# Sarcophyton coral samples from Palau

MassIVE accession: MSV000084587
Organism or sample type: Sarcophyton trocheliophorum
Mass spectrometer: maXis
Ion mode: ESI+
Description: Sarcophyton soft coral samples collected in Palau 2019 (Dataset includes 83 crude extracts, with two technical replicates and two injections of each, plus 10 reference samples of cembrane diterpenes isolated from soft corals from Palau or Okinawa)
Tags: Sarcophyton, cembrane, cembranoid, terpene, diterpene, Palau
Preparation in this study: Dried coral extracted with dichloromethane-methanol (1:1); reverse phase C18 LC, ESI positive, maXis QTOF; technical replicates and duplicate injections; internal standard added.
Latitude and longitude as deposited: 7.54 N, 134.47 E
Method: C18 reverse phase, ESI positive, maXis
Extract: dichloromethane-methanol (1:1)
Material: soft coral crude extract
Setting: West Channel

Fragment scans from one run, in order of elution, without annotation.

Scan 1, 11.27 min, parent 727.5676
315.176 2
319.176 70
320.179 11
321.188 2
347.210 2
588.528 6
589.485 2
685.436 26
686.438 10
687.447 3
687.501 1
724.571 5
725.558 3
727.566 100

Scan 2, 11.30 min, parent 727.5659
315.183 2
319.177 71
320.181 13
321.184 2
349.190 4
588.532 4
589.537 2
685.439 12
686.443 4
724.572 3
725.587 1
727.566 100

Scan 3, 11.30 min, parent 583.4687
99.086 3
107.052 3
146.982 3
213.147 3
269.175 7
279.222 4
281.284 2
282.270 10
296.323 4
299.289 3
324.346 3
327.219 100
328.221 22
345.234 3
453.333 3
580.462 2
580.549 2
580.632 10
581.271 7
581.465 4
583.466 4

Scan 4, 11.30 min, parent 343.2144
119.057 6
169.076 6
341.198 40
343.214 100

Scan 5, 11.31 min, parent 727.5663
315.182 2
319.176 73
320.181 13
321.179 2
349.191 2
383.364 2
588.529 3
685.438 11
686.445 4
724.571 3
725.554 2
725.589 2
727.566 100

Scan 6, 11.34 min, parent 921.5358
551.263 6
552.268 4
565.203 4
582.202 3
583.213 7
584.211 5
585.210 3
593.196 9
625.221 100
626.225 38
627.220 37
628.224 11
642.223 11
643.232 58
644.234 27
645.231 23
646.235 7
903.519 9
904.531 7
905.524 4
919.691 4
921.536 14

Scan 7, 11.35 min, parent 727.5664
319.177 72
320.181 14
349.191 11
350.192 2
383.362 2
428.366 2
685.436 19
686.437 5
687.440 2
709.594 2
724.576 4
725.530 2
725.599 2
727.565 100

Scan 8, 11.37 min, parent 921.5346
565.200 3
566.201 2
583.210 5
593.194 6
594.196 3
595.194 3
625.221 100
626.225 37
627.221 31
628.223 10
642.224 7
643.231 39
644.233 17
645.231 13
646.235 5
903.526 10
904.528 6
905.525 5
921.536 9

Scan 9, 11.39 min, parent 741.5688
135.090 2
331.176 2
349.189 7
377.221 3
469.314 10
470.312 2
471.325 62
472.329 17
473.331 3
531.406 1
571.435 3
572.434 2
675.597 2
685.465 4
721.580 2
738.576 3
739.580 4
739.672 1
741.568 100

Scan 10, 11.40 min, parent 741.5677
121.070 3
165.069 3
331.177 2
331.251 3
333.205 3
349.187 6
350.190 2
363.294 2
377.219 3
429.217 2
469.312 14
471.326 68
472.327 15
473.331 2
531.402 3
571.430 3
675.595 4
685.469 5
686.477 2
722.571 2
739.571 8
741.568 100

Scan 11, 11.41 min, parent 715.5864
97.068 1
109.070 3
161.107 2
315.177 2
319.176 2
333.194 3
335.173 2
347.210 3
348.208 3
359.282 2
368.330 2
369.340 4
423.358 1
428.367 3
651.423 2
697.577 60
698.579 31
699.587 7
712.559 2
713.549 4
714.041 2
715.586 100

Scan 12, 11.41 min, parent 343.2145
107.055 7
109.070 5
205.987 6
209.061 5
301.067 5
301.167 5
341.200 49
343.213 100

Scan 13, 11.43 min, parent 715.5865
109.069 1
215.166 1
243.193 1
255.195 1
315.182 2
315.257 2
333.195 1
335.169 5
347.209 4
369.344 3
371.250 1
423.361 2
428.362 2
589.444 2
651.434 2
697.576 53
698.580 23
699.586 7
700.583 1
713.502 2
713.553 4
715.586 100

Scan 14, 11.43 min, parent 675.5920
93.037 4
159.093 3
177.105 5
179.120 16
293.123 15
303.251 10
327.223 3
331.253 100
332.256 30
333.264 3
349.265 10
359.281 8
361.267 3
381.347 3
383.354 3
405.291 9
407.308 13
408.311 3
423.305 10
672.511 3
673.499 11
675.595 65

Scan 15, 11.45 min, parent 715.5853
157.077 1
159.093 1
207.124 1
311.255 1
315.256 2
333.193 2
335.171 9
347.209 1
349.190 1
369.344 3
428.368 3
573.899 1
589.433 1
697.576 41
698.580 24
699.582 6
700.591 1
712.454 1
712.528 2
712.562 2
713.546 4
715.587 100

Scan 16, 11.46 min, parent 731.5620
315.185 2
349.189 99
350.193 28
428.366 6
728.583 3
729.588 7
731.561 100

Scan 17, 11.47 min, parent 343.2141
275.144 4
341.196 36
343.214 100

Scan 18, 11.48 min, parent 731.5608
349.190 100
350.192 17
428.364 3
728.583 4
729.595 13
731.561 78

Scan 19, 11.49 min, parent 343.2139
107.056 9
127.068 5
132.960 6
148.061 5
197.107 6
209.064 5
341.199 58
343.215 100

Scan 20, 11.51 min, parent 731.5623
161.109 3
175.126 2
349.190 100
350.191 22
383.358 3
428.363 4
429.371 2
728.581 5
729.605 12
731.561 95

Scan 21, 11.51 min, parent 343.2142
149.104 5
206.997 4
341.197 45
341.265 4
343.214 100

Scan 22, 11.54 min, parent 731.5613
121.071 5
135.088 3
147.090 4
149.104 8
161.111 3
163.127 4
175.123 4
269.219 3
347.213 3
349.188 100
350.195 21
359.286 7
381.308 4
381.342 4
383.358 5
399.205 3
428.363 7
687.438 5
728.498 3
728.588 22
729.599 34
731.563 92

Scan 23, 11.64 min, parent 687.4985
255.196 2
277.092 5
293.123 100
294.127 10
295.128 3
321.158 2
616.566 2
684.588 3
685.438 34
685.525 4
687.497 67

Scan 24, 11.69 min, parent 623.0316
289.931 5
290.912 6
291.921 5
331.945 11
351.946 6
352.936 6
373.959 11
393.964 20
395.965 6
413.971 14
415.963 5
416.962 6
455.979 13
456.971 5
457.982 7
475.990 32
477.985 36
540.004 91
541.010 9
558.019 31
620.450 5
623.030 100

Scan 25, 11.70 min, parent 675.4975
293.123 100
294.126 17
675.496 68

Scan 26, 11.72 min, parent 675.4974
293.123 100
294.126 14
331.254 2
383.359 2
673.552 2
675.498 65

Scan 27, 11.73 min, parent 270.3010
81.035 3
93.039 2
95.052 3
100.078 2
102.096 3
105.038 6
107.053 3
109.071 3
119.055 4
121.073 2
149.107 2
159.091 3
163.072 2
163.122 2
170.084 3
173.109 2
186.201 31
204.038 3
226.235 25
227.238 3
268.253 3
270.301 100

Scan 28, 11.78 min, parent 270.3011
85.066 2
93.037 2
102.097 4
107.055 5
109.068 2
133.073 2
145.074 3
172.101 2
176.133 3
185.193 2
186.200 31
187.202 5
213.146 5
226.236 24
227.099 2
227.240 4
268.249 3
270.302 100

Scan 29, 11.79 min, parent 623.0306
99.012 6
269.918 5
290.917 4
309.939 4
311.210 4
327.223 6
331.942 4
351.948 7
353.941 4
393.963 16
413.971 7
415.966 13
455.982 13
457.980 5
475.990 18
477.984 22
494.009 4
538.003 4
540.003 83
541.001 6
558.010 25
623.031 100

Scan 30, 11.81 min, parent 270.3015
81.035 3
83.052 6
107.059 3
119.055 3
121.073 5
145.077 3
147.091 6
159.096 4
184.183 7
186.201 37
187.204 4
204.042 2
211.127 2
226.236 15
227.240 5
254.232 3
268.251 3
270.302 100

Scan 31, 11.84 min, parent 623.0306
269.918 5
289.926 5
311.934 5
331.944 12
336.940 4
351.950 8
393.964 13
395.963 4
413.971 14
415.969 11
416.950 4
455.979 10
475.989 14
477.981 33
478.976 4
540.003 100
541.010 14
558.016 32
559.019 6
619.430 4
619.523 4
623.032 94

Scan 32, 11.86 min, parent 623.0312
99.013 6
125.962 7
269.930 5
291.929 7
331.943 12
333.935 9
351.948 7
365.295 13
393.964 20
413.970 10
415.966 17
455.985 17
457.978 7
475.990 17
477.985 47
494.006 6
540.005 100
541.009 7
558.013 26
619.529 6
621.415 6
623.032 96

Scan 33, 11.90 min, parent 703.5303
147.092 3
149.109 4
161.107 5
215.163 3
226.933 6
293.128 5
319.178 6
320.187 3
321.157 5
335.172 100
336.177 17
337.179 4
349.188 4
359.284 4
373.184 3
381.340 2
383.353 3
400.323 4
409.380 2
700.537 8
701.532 11
703.528 96

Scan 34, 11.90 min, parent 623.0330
99.011 4
289.933 6
331.941 8
351.950 8
365.297 8
393.964 15
413.972 10
415.964 4
455.978 7
475.988 21
477.984 36
478.992 6
540.005 85
541.007 9
558.017 24
621.468 4
623.031 100

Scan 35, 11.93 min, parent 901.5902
343.212 4
531.238 15
532.244 5
559.228 7
560.239 7
563.263 13
564.274 11
590.241 5
591.259 100
592.261 38
593.265 9
594.270 4
607.259 12
608.261 5
622.281 15
623.286 47
624.291 20
625.271 7
869.561 16
870.565 13
899.729 3
901.592 43

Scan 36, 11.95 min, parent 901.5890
503.250 2
515.251 3
531.238 9
532.238 5
533.224 2
559.231 9
563.258 10
564.267 5
591.261 100
592.262 37
593.264 11
607.264 3
622.283 15
623.287 45
624.293 15
625.296 10
869.562 20
870.570 11
871.575 4
899.781 4
901.589 46

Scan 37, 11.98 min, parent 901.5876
503.242 4
531.240 13
532.240 5
542.220 2
559.233 11
561.254 3
563.263 22
564.259 5
565.269 3
590.258 5
591.259 100
592.262 37
593.266 11
622.276 14
623.286 49
624.291 24
625.276 4
869.565 18
870.570 8
871.571 4
899.687 4
901.588 44

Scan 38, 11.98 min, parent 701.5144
97.069 2
149.107 2
226.934 2
293.123 88
294.126 15
317.156 3
321.157 5
322.156 2
359.289 7
377.293 2
699.533 7
701.513 100

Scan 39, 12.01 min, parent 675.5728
95.052 10
109.070 11
123.089 9
135.090 13
137.104 9
147.090 22
149.108 24
161.108 31
163.124 11
175.126 18
189.144 9
201.152 6
215.160 7
217.174 7
233.209 6
237.133 7
243.194 8
257.209 9
291.141 7
383.358 100
384.361 31
672.540 6

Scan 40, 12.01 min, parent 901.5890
158.941 5
515.242 6
531.231 8
532.234 5
559.243 7
560.229 8
563.262 19
564.260 5
590.257 4
591.262 100
592.262 52
593.268 9
622.276 11
623.203 4
623.287 58
624.287 19
625.292 5
818.597 3
869.558 20
870.572 12
899.783 4
901.591 43

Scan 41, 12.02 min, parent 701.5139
293.123 100
294.126 17
295.128 3
317.162 2
321.157 3
359.287 5
699.538 3
701.514 88

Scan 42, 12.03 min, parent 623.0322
289.929 5
291.923 4
311.936 4
331.943 12
351.948 9
365.291 4
391.969 6
393.962 15
413.972 8
415.968 11
455.983 12
457.979 9
475.994 14
477.988 33
478.986 10
540.003 89
541.003 7
558.016 31
620.715 4
621.412 4
623.032 100

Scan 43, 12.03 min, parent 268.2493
94.032 8
105.040 8
147.093 9
173.110 9
184.182 18
186.200 100
225.222 9
226.235 77
227.240 21

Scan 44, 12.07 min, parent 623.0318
287.935 4
289.928 4
290.916 4
331.944 8
333.940 4
351.951 6
352.934 4
353.944 4
393.965 22
413.972 7
415.968 11
455.986 10
457.974 4
475.988 12
477.987 26
540.004 78
541.009 9
558.019 20
559.018 7
621.418 4
623.032 100

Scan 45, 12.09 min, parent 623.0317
247.915 5
274.916 4
289.931 4
290.917 5
291.929 5
331.944 12
351.953 5
393.961 16
413.972 9
415.968 15
455.984 17
457.981 5
475.988 19
477.985 35
478.981 4
540.003 83
541.005 7
558.014 27
621.411 4
623.033 100

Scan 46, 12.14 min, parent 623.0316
274.919 4
289.933 4
331.944 6
351.951 6
353.947 5
393.962 14
413.970 10
415.970 10
455.982 14
475.989 14
477.985 27
478.988 4
540.002 84
541.005 9
558.012 26
623.032 100

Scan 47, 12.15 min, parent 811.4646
184.050 2
196.054 1
200.931 1
226.935 1
270.974 1
301.202 1
329.016 1
403.278 1
429.364 1
555.222 8
556.227 2
557.225 1
583.252 8
584.260 2
585.259 1
685.468 1
743.566 1
743.624 2
744.617 1
809.458 1
809.532 2
811.466 100

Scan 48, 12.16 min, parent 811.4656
184.052 4
196.055 2
200.936 1
270.969 1
329.017 1
403.278 1
555.219 8
556.222 3
557.228 1
583.251 13
584.255 4
585.250 1
685.464 1
687.481 1
689.502 1
743.621 1
744.621 1
808.630 1
808.690 1
809.451 2
809.552 1
811.466 100

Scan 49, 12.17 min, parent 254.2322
69.031 3
81.033 4
83.051 3
91.020 3
95.053 4
97.066 3
100.078 2
109.073 2
114.098 2
128.116 4
135.092 4
137.107 6
142.132 4
151.121 3
210.202 5
212.217 100
213.222 12
254.233 21

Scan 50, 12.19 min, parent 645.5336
95.052 4
97.069 5
107.055 4
121.071 4
256.249 6
262.238 48
263.241 8
264.254 80
265.256 18
280.250 50
281.253 9
500.479 63
501.482 21
502.495 99
503.498 40
504.504 7
518.490 65
519.494 22
520.506 100
521.509 38
522.514 6
627.520 5

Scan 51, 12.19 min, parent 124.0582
82.029 4
83.025 41
84.029 5
106.031 3
107.027 15
108.037 3
121.057 5
122.067 7
124.058 100

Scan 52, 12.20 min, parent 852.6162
85.067 9
99.084 6
113.103 7
127.120 6
141.138 6
155.154 7
169.173 5
184.050 5
200.935 8
226.933 19
310.917 9
378.908 11
428.310 5
430.910 5
446.894 6
582.882 5
665.592 14
666.592 5
667.604 100
668.606 64
669.607 15
689.497 5

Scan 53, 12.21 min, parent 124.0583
77.003 2
83.025 29
84.027 4
106.036 3
107.030 15
109.043 2
110.053 2
122.067 6
124.058 100

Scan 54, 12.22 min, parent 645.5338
111.086 4
121.072 6
135.090 4
256.249 8
262.238 39
263.241 11
264.254 68
265.258 16
280.250 46
281.252 11
282.260 4
500.480 73
501.482 26
502.495 93
503.498 40
504.502 5
518.490 78
519.494 26
520.506 100
521.509 34
522.513 9
627.518 5

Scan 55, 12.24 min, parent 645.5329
81.035 4
126.003 6
135.089 4
245.210 4
256.248 7
262.238 51
263.242 11
264.253 75
265.257 19
280.250 42
281.254 9
500.479 75
501.483 30
502.495 94
503.499 34
504.502 7
518.490 76
519.495 28
520.506 100
521.510 39
522.513 8
627.522 5

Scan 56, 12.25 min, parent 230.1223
65.997 2
100.924 4
101.932 2
107.029 32
116.922 7
118.938 23
119.944 7
120.936 6
121.943 2
124.058 61
125.060 2
128.935 8
130.934 2
131.033 2
145.929 3
148.061 28
149.056 23
150.933 5
172.064 5
189.093 13
213.096 3
230.123 100

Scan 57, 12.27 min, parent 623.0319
289.930 6
331.944 7
351.949 6
393.963 16
413.969 11
415.966 9
455.983 15
457.980 5
475.990 15
477.986 28
540.004 75
541.007 8
558.015 25
623.032 100

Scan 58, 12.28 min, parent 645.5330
95.052 4
97.070 4
256.249 8
262.239 54
263.241 9
264.253 76
265.257 16
280.250 50
281.254 12
334.299 4
500.479 78
501.484 27
502.495 83
503.497 34
504.498 5
518.490 100
519.494 29
520.505 89
521.510 30
522.513 10
625.511 4
644.012 4

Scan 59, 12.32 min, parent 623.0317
269.922 4
289.929 6
290.914 4
329.947 4
331.942 11
351.951 8
393.962 21
395.962 4
413.971 12
415.966 12
455.982 19
457.980 5
475.988 20
477.985 35
540.004 86
541.007 11
558.014 29
623.032 100

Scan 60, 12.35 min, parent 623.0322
269.922 3
289.930 5
331.944 10
351.950 6
353.946 4
373.955 4
393.962 18
413.970 11
415.966 10
455.983 16
457.977 5
475.989 17
477.984 32
540.004 78
541.006 10
558.015 27
623.032 100

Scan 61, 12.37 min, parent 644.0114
95.053 13
135.090 12
214.898 38
232.911 18
248.884 10
250.922 22
262.237 41
263.239 12
264.254 51
280.253 37
327.219 31
328.224 12
500.479 76
501.484 26
502.497 100
503.499 27
518.489 85
519.494 36
520.507 57
521.507 18
522.509 12
644.009 68

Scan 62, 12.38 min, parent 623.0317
269.922 4
289.930 6
331.943 11
351.952 8
353.947 4
373.956 4
393.963 19
413.971 13
415.967 11
455.982 18
457.977 6
475.990 20
477.985 33
540.004 87
541.008 10
558.015 27
623.032 100

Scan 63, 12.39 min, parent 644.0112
97.069 12
135.088 8
188.895 12
214.897 16
248.885 9
250.924 21
262.239 50
263.237 9
264.255 17
266.898 9
280.248 16
327.219 62
328.224 13
500.479 51
501.487 13
502.495 33
503.497 12
518.488 26
519.494 30
520.504 34
521.505 19
644.012 100

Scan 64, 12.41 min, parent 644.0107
156.869 9
214.899 9
230.876 14
232.913 25
250.924 12
262.240 12
264.254 25
266.893 9
280.250 13
327.217 48
329.231 9
341.195 9
500.476 45
501.478 9
502.494 26
503.503 9
518.490 34
519.485 13
520.504 19
521.509 9
622.016 8
644.011 100

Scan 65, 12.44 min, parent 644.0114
206.907 5
214.897 9
232.909 6
248.886 9
250.920 13
258.998 5
262.238 8
264.853 5
280.251 9
327.218 45
328.224 9
339.187 5
341.198 17
500.477 19
501.486 6
502.490 19
518.489 25
519.508 6
520.505 15
521.508 6
622.037 9
644.011 100

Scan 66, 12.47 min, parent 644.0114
214.899 11
230.870 7
262.238 12
266.902 8
278.891 6
280.250 10
325.196 12
326.203 11
327.215 94
328.221 21
329.231 6
339.182 6
340.185 8
341.201 9
343.170 6
500.482 11
503.506 6
518.512 6
520.510 7
602.022 11
622.029 6
644.009 100
